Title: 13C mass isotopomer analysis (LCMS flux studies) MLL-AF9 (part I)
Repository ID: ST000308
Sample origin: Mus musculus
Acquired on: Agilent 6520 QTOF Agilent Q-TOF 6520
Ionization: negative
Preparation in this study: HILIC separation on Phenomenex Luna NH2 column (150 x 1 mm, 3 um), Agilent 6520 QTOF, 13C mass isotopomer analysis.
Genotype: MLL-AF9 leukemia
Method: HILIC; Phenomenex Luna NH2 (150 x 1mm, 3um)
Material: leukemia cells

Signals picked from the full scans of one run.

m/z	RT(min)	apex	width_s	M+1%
488.269	18.05	1.5e3	11	-
613.839	18.05	1.3e3	11	-
286.910	18.05	1.2e3	14	-
830.357	18.06	2.4e3	11	117
460.227	18.06	1.4e3	46	-
235.178	18.06	1.2e3	4	-
347.085	18.08	1.9e3	5	-
474.228	18.10	1.3e3	19	-
389.120	18.11	1.6e3	10	-
664.323	18.11	1.5e3	100	-
543.284	18.13	1.2e3	14	-
805.984	18.15	3.1e3	7	-
517.270	18.15	1.6e3	149	-
531.281	18.15	1.4e3	14	-
380.905	18.16	2.7e3	37	-
533.170	18.16	1.3e3	10	-
431.177	18.16	1.3e3	47	-
415.178	18.16	1.3e3	8	-
315.114	18.16	1.2e3	6	-
513.295	18.18	2.9e3	243	-
330.080	18.18	1.7e3	51	-
304.063	18.18	1.7e3	90	-
308.077	18.18	1.3e3	24	-
317.096	18.20	1.8e3	54	-
545.285	18.20	1.3e3	115	-
460.232	18.20	1.2e3	14	-
417.185	18.20	1.2e3	89	-
329.092	18.21	2.2e3	267	-
173.957	18.21	1.3e3	55	-
372.134	18.21	1.3e3	54	-
486.249	18.23	2.0e3	210	-
519.267	18.23	1.2e3	112	-
470.255	18.25	4.5e3	235	-
344.031	18.26	1.2e3	20	-
446.231	18.26	1.2e3	29	-
260.918	18.28	4.2e3	33	-
274.051	18.30	3.0e3	119	-
389.122	18.30	1.6e3	39	-
415.177	18.30	1.4e3	46	-
505.270	18.30	1.3e3	234	-
422.109	18.30	1.2e3	32	-
174.951	18.31	2.3e3	42	-
261.057	18.31	1.7e3	38	-
210.932	18.33	2.1e3	69	-
271.156	18.33	2.0e3	124	-
308.074	18.33	1.3e3	19	-
249.036	18.35	4.2e3	205	-
458.220	18.35	1.5e3	83	-
276.049	18.35	1.3e3	20	-
248.042	18.35	1.3e3	7	-
329.920	18.36	2.3e3	8	-
327.035	18.36	1.5e3	16	-
336.897	18.38	2.9e3	33	28
488.272	18.38	1.5e3	19	-
248.044	18.40	1.4e3	23	-
307.078	18.43	2.4e3	93	-
199.804	18.45	1.2e3	106	-
531.285	18.46	1.4e3	25	55
329.921	18.48	2.4e3	106	-
108.901	18.48	1.5e3	95	-
347.090	18.50	1.8e3	30	-
501.265	18.51	2.3e3	73	-
195.810	18.51	1.6e3	44	-
488.267	18.51	1.5e3	16	-
440.871	18.51	1.4e3	23	44
331.103	18.53	3.0e3	245	-
499.278	18.53	1.4e3	136	-
423.092	18.55	1.4e3	16	-
374.143	18.55	1.3e3	77	-
143.106	18.58	1.6e3	207	-
471.255	18.60	1.5e3	38	-
157.122	18.61	2.5e3	186	-
519.933	18.61	2.2e3	11	-
466.079	18.63	2.6e3	9	38
522.028	18.63	1.6e3	11	-
458.218	18.63	1.4e3	15	-
368.999	18.63	1.2e3	9	41
465.076	18.65	3.1e3	9	-
134.046	18.66	1.6e3	17	-
260.514	18.66	1.2e3	10	-
208.532	18.66	1.2e3	11	-
230.528	18.68	3.7e3	9	40
304.063	18.68	1.4e3	70	-
327.029	18.71	1.4e3	9	-
340.995	18.73	5.0e3	11	15
338.989	18.73	4.5e3	10	20
378.950	18.73	2.2e3	9	-
376.943	18.73	1.7e3	9	-
346.062	18.75	1.8e3	7	-
617.872	18.76	5.2e3	13	32
583.911	18.76	1.7e3	11	-
126.904	18.76	1.4e3	15	-
479.970	18.76	1.2e3	10	-
527.968	18.78	4.9e3	12	35
579.910	18.78	4.7e3	10	35
547.953	18.78	2.8e3	11	36
565.932	18.78	2.5e3	13	41
601.896	18.78	2.1e3	12	36
174.989	18.78	1.7e3	19	-
655.830	18.78	1.7e3	15	33
